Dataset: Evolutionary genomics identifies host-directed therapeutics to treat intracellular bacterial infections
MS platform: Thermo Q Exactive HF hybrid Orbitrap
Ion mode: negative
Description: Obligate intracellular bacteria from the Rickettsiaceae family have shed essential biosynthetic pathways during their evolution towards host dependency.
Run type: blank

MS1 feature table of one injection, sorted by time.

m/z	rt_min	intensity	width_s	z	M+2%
854.4309	5.93	3.1e5	4	-	-
395.2654	5.93	2.8e5	12	-	-
262.0207	5.93	2.0e5	6	-	-
832.5994	5.93	2.0e5	4	-	-
822.4040	5.93	1.9e5	4	-	-
700.4139	5.93	1.9e5	5	-	-
425.3637	5.93	1.7e5	4	-	-
405.2676	5.93	1.7e5	4	-	-
645.5317	5.93	1.6e5	3	-	-
842.5929	5.93	1.6e5	4	-	-
337.2056	5.93	1.5e5	6	-	-
276.9917	5.93	1.4e5	6	-	-
467.4111	5.93	1.2e5	3	-	-
234.9755	5.93	1.2e5	4	-	-
242.1758	5.93	1.2e5	6	-	-
677.5369	5.93	1.1e5	13	-	-
390.2943	5.93	9.9e4	9	-	-
737.5774	5.94	3.0e5	3	-	-
836.4205	5.94	2.8e5	4	-	-
724.5295	5.94	2.4e5	4	-	-
557.4220	5.94	2.3e5	2	-	-
572.4816	5.94	1.9e5	4	-	-
742.5390	5.94	1.7e5	4	-	-
397.2262	5.94	1.6e5	6	-	-
379.2685	5.94	1.6e5	7	-	-
292.8913	5.94	1.6e5	4	-	-
753.5459	5.94	1.2e5	4	-	-
289.0871	5.94	1.2e5	3	-	-
600.5048	5.94	1.0e5	4	-	-
780.5677	5.95	1.8e5	3	-	-
355.1873	5.96	7.6e4	7	-	-
1152.3400	5.96	8.9e4	3	-	-
416.0221	5.97	2.3e5	7	-	-
638.3330	5.97	2.0e5	3	1	-
560.3498	5.97	9.5e4	4	-	-
781.5703	5.97	8.5e4	6	-	-
460.3469	5.98	2.9e5	4	-	-
536.3963	5.98	1.1e5	3	-	-
378.1537	5.98	9.4e4	3	-	-
461.2912	5.98	6.9e4	8	-	-
784.3525	6.00	2.0e5	4	-	-
774.3241	6.00	1.8e5	4	1	-
781.3534	6.00	1.5e5	3	1	-
829.3743	6.00	1.3e5	3	-	-
413.0032	6.00	7.0e4	3	-	-
852.3405	6.00	1.1e5	3	-	-
857.4053	6.01	2.6e5	11	1	-
898.3300	6.01	1.2e5	3	1	-
813.3797	6.01	1.5e5	3	-	-
662.5378	6.01	9.7e4	4	-	-
822.3767	6.02	2.1e5	3	-	-
636.5214	6.02	9.0e4	6	-	-
752.3622	6.02	8.6e4	3	-	-
591.5728	6.03	1.9e5	4	1	-
623.4903	6.03	7.8e4	5	-	-
802.3015	6.03	1.1e5	4	-	-
441.3222	6.03	8.6e4	14	-	-
533.4223	6.03	6.8e4	3	-	-
765.3576	6.04	9.1e4	4	-	-
426.9826	6.04	7.4e4	2	-	-
786.3512	6.04	2.1e5	4	1	-
783.3321	6.05	1.7e5	5	-	-
848.5439	6.05	1.4e5	3	-	-
811.3644	6.05	1.1e5	3	-	-
674.3504	6.05	1.1e5	4	1	-
704.5568	6.05	8.9e4	3	-	-
361.1258	6.05	6.8e4	5	-	-
782.3727	6.05	3.1e5	4	1	-
708.5280	6.05	9.2e4	13	-	-
758.3280	6.05	7.3e4	3	-	-
337.2364	6.05	7.1e4	8	-	-
742.5405	6.06	2.9e5	5	1	-
768.3569	6.06	2.2e5	4	-	-
301.2173	6.06	7.0e4	9	-	-
295.2642	6.06	6.8e4	5	-	-
720.3354	6.06	2.4e5	4	-	-
630.4781	6.06	1.0e5	3	-	-
310.2832	6.06	6.9e4	8	-	-
749.2869	6.07	1.1e5	4	-	-
323.1864	6.07	8.8e4	12	-	-
267.1966	6.07	8.1e4	9	-	-
664.6201	6.08	8.8e4	4	-	-
379.1564	6.08	7.0e4	9	-	-
778.3028	6.09	2.6e5	4	1	-
529.4228	6.09	1.5e5	3	-	-
530.4662	6.09	1.2e5	8	-	-
248.9730	6.09	8.2e4	11	-	-
393.1716	6.09	8.1e4	6	-	-
512.4320	6.10	8.1e4	3	-	-
823.6187	6.10	7.8e4	4	-	-
523.0009	6.10	7.7e4	3	-	-
734.3518	6.12	1.6e5	3	-	-
391.3037	6.12	9.2e4	3	-	-
691.5493	6.12	7.2e4	8	-	-
597.4297	6.12	2.6e5	5	1	-
423.2757	6.12	1.1e5	3	-	-
535.5209	6.13	2.6e5	4	1	-
778.5980	6.13	1.6e5	4	-	-
764.5819	6.13	8.8e4	5	-	-
594.5053	6.13	8.4e4	3	-	-
373.2593	6.13	7.2e4	8	-	-
448.9966	6.14	8.7e4	8	-	-
781.5718	6.14	7.3e4	4	-	-
640.4436	6.14	2.1e5	4	1	-
495.4423	6.14	8.5e4	5	-	-
257.2392	6.14	7.4e4	6	-	-
645.4854	6.14	7.0e4	1	-	-
529.4627	6.15	2.3e5	7	-	-
624.5328	6.15	1.3e5	5	-	-
599.4279	6.15	1.1e5	4	-	-
583.5331	6.15	8.9e4	6	-	-
623.4533	6.15	1.5e5	5	-	-
830.3774	6.15	1.3e5	3	-	-
681.5334	6.15	8.1e4	14	-	-
723.3308	6.16	1.6e5	4	1	-
724.5300	6.16	1.4e5	4	1	-
425.2912	6.16	1.0e5	16	-	-
328.2363	6.16	7.7e4	17	-	-
720.3579	6.16	7.5e4	3	-	-
704.5567	6.16	7.3e4	8	-	-
813.3808	6.17	1.9e5	4	1	-
793.3923	6.17	1.3e5	4	-	-
640.5246	6.17	8.5e4	7	-	-
689.5367	6.17	8.0e4	7	-	-
753.3219	6.17	7.8e4	4	-	-
393.3739	6.17	7.2e4	5	-	-
637.4694	6.17	2.5e5	4	1	-
826.3994	6.17	1.7e5	4	-	-
794.3482	6.17	1.4e5	4	-	-
705.5642	6.17	1.2e5	14	1	-
812.3837	6.17	9.9e4	3	-	-
810.4044	6.17	9.1e4	5	-	-
844.3902	6.17	7.9e4	4	-	-
796.3897	6.17	7.3e4	4	-	-
391.3037	6.18	7.2e4	2	-	-
706.3407	6.18	6.7e4	4	-	-
770.3365	6.18	2.5e5	4	1	-
824.3089	6.18	9.2e4	4	-	-
756.3208	6.19	1.7e5	5	-	-
301.7880	6.20	1.1e5	1	-	-
804.6140	6.20	1.8e5	6	-	-
752.3625	6.22	9.8e4	4	-	-
805.6186	6.23	1.1e5	8	-	-
790.5983	6.24	1.5e5	4	-	-
588.4640	6.24	1.5e5	4	1	-
782.3730	6.25	8.7e4	5	-	-
608.4541	6.25	2.9e5	5	1	-
811.3636	6.26	1.2e5	5	1	-
581.4349	6.26	9.8e4	6	1	-
768.3577	6.27	7.2e4	3	-	-
443.3378	6.28	7.1e4	11	-	-
734.3519	6.28	1.2e5	5	-	-
727.3057	6.29	1.5e5	4	-	-
801.3422	6.29	2.0e5	4	1	-
785.3482	6.29	1.9e5	5	1	-
708.5284	6.29	7.5e4	4	-	-
720.3363	6.30	7.2e4	4	-	-
450.3148	6.31	1.6e5	7	-	-
823.6185	6.31	9.1e4	4	-	-
405.2680	6.31	7.8e4	4	-	-
666.5406	6.31	7.2e4	5	-	-
308.2677	6.31	7.3e4	15	-	-
638.5092	6.31	7.0e4	4	-	-
339.3267	6.32	1.2e5	5	-	-
439.2839	6.32	1.0e5	6	-	-
662.5376	6.32	1.0e5	13	-	-
277.1818	6.32	8.4e4	4	-	-
626.5092	6.32	8.1e4	6	-	-
673.4819	6.33	3.1e5	4	1	-
381.3738	6.33	2.2e5	4	-	-
353.2003	6.33	2.0e5	6	-	-
368.2466	6.33	2.0e5	7	-	-
507.3759	6.33	1.9e5	7	-	-
615.5394	6.33	1.9e5	2	-	-
482.3329	6.33	1.6e5	4	-	-
445.2215	6.33	1.2e5	7	-	-
483.3279	6.33	1.2e5	7	-	-
365.2673	6.33	1.0e5	3	-	-
332.2696	6.33	9.2e4	3	-	-
730.5414	6.33	9.1e4	1	-	-
239.2012	6.33	7.1e4	3	-	-
705.5533	6.33	2.9e5	4	1	-
369.2408	6.33	2.9e5	7	1	-
736.3677	6.33	2.8e5	5	1	-
419.3197	6.33	2.7e5	5	1	-
788.5462	6.33	1.9e5	4	1	-
699.4980	6.33	1.9e5	4	-	-
445.3539	6.33	1.8e5	2	-	-
726.5455	6.33	1.5e5	4	-	-
691.5388	6.33	1.4e5	2	-	-
407.1873	6.33	1.3e5	4	-	-
451.4521	6.33	1.2e5	6	-	-
768.5553	6.33	1.2e5	4	-	-
495.4419	6.33	1.2e5	4	-	-
695.5478	6.33	1.1e5	4	-	-
378.1536	6.33	1.1e5	8	-	-
393.1719	6.33	1.1e5	6	-	-
587.5078	6.33	1.0e5	3	-	-
338.1975	6.33	1.0e5	5	-	-
830.6302	6.33	9.5e4	4	-	-
353.3422	6.33	8.8e4	3	-	-
455.2505	6.33	7.6e4	6	-	-
374.2732	6.33	7.4e4	5	-	-
465.3043	6.33	6.7e4	2	-	-
301.7931	6.34	3.0e5	4	-	-
309.1737	6.34	2.7e5	6	-	-
441.3949	6.34	2.3e5	3	-	-
421.4051	6.34	1.9e5	3	1	-
545.3807	6.34	1.4e5	4	-	-
645.4512	6.34	1.3e5	3	-	-
748.4327	6.34	1.3e5	5	-	-
676.3929	6.34	1.3e5	6	-	-
819.6405	6.34	1.3e5	5	1	-
355.1872	6.34	1.1e5	7	-	-
704.5563	6.34	1.1e5	7	-	-
285.2706	6.34	1.1e5	6	-	-
337.2053	6.34	1.0e5	6	-	-
667.5162	6.34	9.9e4	4	-	-
316.1041	6.34	8.9e4	7	-	-
379.2683	6.34	7.7e4	8	-	-
301.2171	6.34	6.8e4	7	-	-
637.5052	6.35	1.8e5	13	-	-
681.5328	6.35	1.7e5	4	-	-
666.5107	6.35	1.4e5	3	-	-
509.3755	6.35	1.1e5	7	-	-
312.2904	6.35	1.1e5	3	-	-
777.5944	6.35	1.0e5	7	-	-
636.5218	6.35	1.0e5	10	-	-
467.3046	6.35	7.7e4	7	-	-
791.7878	6.35	2.2e5	2	-	-
491.3778	6.35	1.6e5	4	-	-
559.3959	6.35	1.5e5	3	-	-
480.3674	6.35	1.0e5	5	-	-
328.1683	6.35	9.1e4	6	-	-
493.3584	6.35	7.7e4	5	-	-
396.1462	6.35	7.2e4	2	-	-
236.1051	6.36	2.3e5	7	-	-
463.3773	6.36	1.7e5	5	-	-
418.3257	6.36	1.5e5	22	-	-
780.5676	6.36	1.5e5	5	-	-
379.1563	6.36	9.5e4	7	-	-
510.3494	6.36	9.4e4	8	-	-
298.2466	6.36	8.4e4	7	-	-
682.5712	6.36	8.3e4	5	-	-
527.4472	6.37	1.2e5	6	-	-
560.3495	6.37	8.1e4	9	-	-
370.2442	6.37	7.1e4	3	-	-
886.4032	6.38	2.3e5	5	1	-
789.4774	6.38	1.1e5	9	-	-
536.3964	6.38	8.7e4	1	-	-
421.2991	6.38	7.5e4	5	-	-
517.2998	6.39	7.0e4	3	-	-
398.2911	6.40	9.8e4	9	-	-
676.3536	6.41	7.0e4	3	-	-
813.3796	6.42	2.2e5	5	-	-
738.3498	6.42	1.1e5	4	-	-
678.3255	6.43	1.5e5	4	1	-
753.3654	6.43	1.2e5	4	-	-
810.4039	6.43	7.4e4	5	-	-
830.3774	6.43	1.5e5	4	-	-
855.3892	6.43	7.4e4	5	-	-
1116.2623	6.44	1.4e5	3	1	97
826.4000	6.44	1.3e5	5	1	-
814.3823	6.44	1.0e5	5	-	-
223.0279	6.44	9.9e4	5	-	-
734.3724	6.45	2.1e5	4	1	-
606.3771	6.45	7.9e4	5	-	-
308.2677	6.46	7.6e4	12	-	-
724.3426	6.46	6.9e4	4	-	-
545.4581	6.46	9.1e4	5	-	-
731.3724	6.46	8.7e4	4	-	-
537.4893	6.47	1.1e5	5	-	-
812.3839	6.47	7.5e4	5	-	-
301.2173	6.47	6.9e4	11	-	-
691.5508	6.48	7.1e4	6	-	-
858.3644	6.48	1.6e5	5	-	-
847.6279	6.48	1.1e5	6	-	-
870.4450	6.48	8.9e4	8	-	-
374.2733	6.48	6.7e4	6	-	-
407.1874	6.49	7.1e4	12	-	-
664.5533	6.50	8.0e4	9	-	-
473.2423	6.50	6.8e4	12	-	-
869.4421	6.50	2.6e5	8	-	-
832.6092	6.50	1.6e5	5	1	-
885.4371	6.50	1.4e5	7	-	-
501.4319	6.50	1.4e5	5	-	-
846.6242	6.50	2.1e5	5	-	-
612.5330	6.51	9.0e4	3	-	-
848.6309	6.52	7.2e4	4	-	-
440.3101	6.52	7.2e4	11	-	-
844.3897	6.55	9.4e4	4	-	-
730.3979	6.55	7.0e4	4	-	-
811.3641	6.55	1.9e5	5	-	-
736.3677	6.55	9.9e4	4	1	-
375.9851	6.55	6.8e4	12	-	-
793.3932	6.55	1.7e5	4	-	-
438.2942	6.55	7.5e4	7	-	-
867.4259	6.57	2.1e5	10	-	-
812.3673	6.57	8.4e4	4	-	-
705.5613	6.57	1.1e5	7	-	-
768.5560	6.61	2.7e5	2	1	-
266.1513	6.61	2.3e5	7	-	-
709.5630	6.61	1.9e5	6	-	-
355.1875	6.61	1.1e5	5	-	-
559.4372	6.61	9.3e4	5	-	-
872.6396	6.61	3.1e5	6	1	-
645.5319	6.61	2.4e5	4	1	-
409.2446	6.61	2.3e5	6	-	-
445.2217	6.61	2.1e5	7	-	-
528.4508	6.61	1.9e5	6	-	-
718.5401	6.61	1.8e5	2	-	-
850.4363	6.61	1.5e5	3	-	-
621.4737	6.61	1.4e5	2	-	-
581.5272	6.61	1.3e5	5	-	-
647.4659	6.61	1.3e5	4	-	-
483.3277	6.61	1.3e5	3	-	-
760.2500	6.61	1.2e5	3	-	-
498.3071	6.61	1.1e5	3	-	-
465.3043	6.61	1.0e5	2	-	-
645.4509	6.62	3.0e5	5	-	-
416.3100	6.62	2.7e5	70	-	-
777.5939	6.62	2.5e5	6	-	-
844.6086	6.62	2.5e5	5	1	-
262.0208	6.62	2.3e5	6	-	-
459.3270	6.62	2.2e5	6	-	-
450.3151	6.62	1.8e5	8	-	-
852.4512	6.62	1.8e5	4	-	-
365.2672	6.62	1.7e5	6	-	-
353.3425	6.62	1.7e5	5	-	-
495.4786	6.62	1.6e5	3	-	-
672.4166	6.62	1.5e5	3	-	-
366.9930	6.62	1.4e5	5	-	-
465.3243	6.62	1.4e5	2	-	-
805.6239	6.62	1.3e5	5	-	-
276.9916	6.62	1.3e5	9	-	-
763.5785	6.62	1.2e5	3	-	-
344.9302	6.62	1.2e5	2	-	-
465.4674	6.62	1.1e5	3	-	-
339.3267	6.63	3.0e5	5	-	-
353.2002	6.63	2.7e5	6	-	-
595.5430	6.63	2.4e5	5	-	-
311.2957	6.63	2.2e5	6	-	-
838.3083	6.63	2.2e5	7	1	-
707.6564	6.63	1.6e5	5	-	-
455.2503	6.63	1.6e5	5	-	-
697.4832	6.63	1.5e5	5	-	-
375.1788	6.63	1.5e5	4	-	-
226.0900	6.63	1.3e5	3	-	-
413.2908	6.63	1.3e5	3	-	-
337.2362	6.63	1.3e5	7	-	-
858.6247	6.63	1.0e5	4	-	-
441.2529	6.63	9.3e4	3	-	-
469.2658	6.64	2.6e5	6	-	-
962.5978	6.64	2.0e5	4	-	-
387.0262	6.64	1.9e5	5	-	-
760.5144	6.64	1.7e5	4	-	-
397.3320	6.64	1.7e5	6	-	-
455.0138	6.64	1.7e5	6	-	-
405.3038	6.64	1.7e5	6	-	-
707.5566	6.64	1.6e5	5	-	-
369.3008	6.64	1.5e5	5	-	-
405.2678	6.64	1.4e5	7	-	-
481.4259	6.64	1.3e5	2	-	-
381.2320	6.64	1.3e5	4	-	-
239.1285	6.64	1.2e5	4	-	-
267.1437	6.64	1.1e5	3	-	-
291.0075	6.64	2.3e5	6	-	-
652.5248	6.64	2.2e5	7	-	-
397.2264	6.64	1.8e5	6	-	-
352.2129	6.64	1.7e5	7	-	-
292.8916	6.64	1.6e5	5	-	-
537.4895	6.64	1.4e5	4	-	-
882.4624	6.64	1.3e5	5	-	-
778.5968	6.64	1.3e5	6	-	-
700.4142	6.64	1.3e5	7	-	-
277.1814	6.64	1.2e5	4	-	-
571.4979	6.64	1.1e5	7	-	-
659.5022	6.64	9.6e4	3	-	-
723.5796	6.64	9.5e4	4	-	-
625.5055	6.65	2.6e5	8	1	-
671.4668	6.65	2.6e5	5	-	-
269.2486	6.65	2.5e5	7	-	-
866.4661	6.65	2.4e5	5	-	-
820.6427	6.65	1.8e5	5	-	-
374.2733	6.65	1.8e5	6	-	-
558.3290	6.65	1.8e5	6	-	-
440.9981	6.65	1.5e5	8	-	-
257.2395	6.65	1.4e5	7	-	-
682.5722	6.65	1.2e5	4	-	-
509.4577	6.66	2.3e5	6	-	-
340.2030	6.66	2.1e5	6	-	-
337.2055	6.66	1.9e5	6	-	-
242.1760	6.66	1.6e5	5	-	-
418.3257	6.66	1.6e5	22	-	-
445.3540	6.66	1.5e5	7	-	-
637.5050	6.66	1.4e5	5	-	-
379.2682	6.66	1.4e5	4	-	-
279.1635	6.66	8.6e4	6	-	-
519.4057	6.66	2.9e5	6	-	-
752.5617	6.66	2.2e5	3	-	-
